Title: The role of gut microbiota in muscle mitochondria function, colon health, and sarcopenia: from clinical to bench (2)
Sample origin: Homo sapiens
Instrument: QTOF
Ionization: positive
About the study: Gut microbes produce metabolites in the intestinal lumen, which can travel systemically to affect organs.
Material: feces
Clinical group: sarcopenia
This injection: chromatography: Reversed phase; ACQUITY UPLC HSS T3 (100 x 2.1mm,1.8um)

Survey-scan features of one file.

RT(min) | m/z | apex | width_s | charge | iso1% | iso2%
1.70 | 226.110 | 6.5e2 | 5 | - | - | -
1.70 | 315.191 | 6.1e2 | 8 | - | - | -
1.70 | 56.966 | 5.5e2 | 15 | - | - | -
1.70 | 301.147 | 5.2e2 | 4 | - | - | -
1.70 | 339.156 | 5.1e2 | 11 | - | - | -
1.70 | 342.156 | 4.4e2 | 17 | - | - | -
1.70 | 341.172 | 4.2e2 | 6 | - | - | -
1.70 | 293.113 | 3.6e2 | 5 | - | - | -
1.70 | 284.123 | 3.5e2 | 4 | - | - | -
1.70 | 296.115 | 3.4e2 | 5 | - | - | -
1.70 | 321.147 | 3.2e2 | 12 | - | - | -
1.70 | 252.999 | 3.2e2 | 4 | - | - | -
1.71 | 87.044 | 1.6e3 | 5 | - | - | -
1.71 | 212.023 | 9.5e2 | 5 | - | - | -
1.71 | 287.061 | 8.6e2 | 4 | - | - | -
1.71 | 352.150 | 8.2e2 | 4 | - | - | -
1.71 | 341.133 | 7.4e2 | 5 | - | - | -
1.71 | 177.013 | 6.9e2 | 5 | - | - | -
1.71 | 265.155 | 6.6e2 | 9 | - | - | -
1.71 | 196.045 | 6.3e2 | 5 | - | - | -
1.71 | 371.145 | 5.5e2 | 6 | - | - | -
1.71 | 296.151 | 5.0e2 | 17 | - | - | -
1.71 | 112.050 | 4.8e2 | 4 | - | - | -
1.71 | 313.089 | 4.4e2 | 9 | - | - | -
1.71 | 473.125 | 3.8e2 | 8 | - | - | -
1.71 | 82.015 | 3.4e2 | 4 | - | - | -
1.71 | 122.096 | 3.4e2 | 4 | - | - | -
1.71 | 313.139 | 3.4e2 | 3 | - | - | -
1.71 | 190.108 | 3.1e2 | 9 | - | - | -
1.72 | 171.981 | 1.5e3 | 6 | - | - | -
1.72 | 255.143 | 1.0e3 | 5 | - | - | -
1.72 | 231.018 | 9.4e2 | 6 | - | - | -
1.72 | 323.159 | 8.9e2 | 5 | - | - | -
1.72 | 222.113 | 6.7e2 | 6 | - | - | -
1.72 | 229.038 | 6.7e2 | 5 | - | - | -
1.72 | 227.995 | 6.1e2 | 5 | - | - | -
1.72 | 240.088 | 5.3e2 | 8 | - | - | -
1.72 | 295.131 | 4.8e2 | 7 | - | - | -
1.72 | 215.041 | 4.7e2 | 4 | - | - | -
1.72 | 203.972 | 4.7e2 | 4 | - | - | -
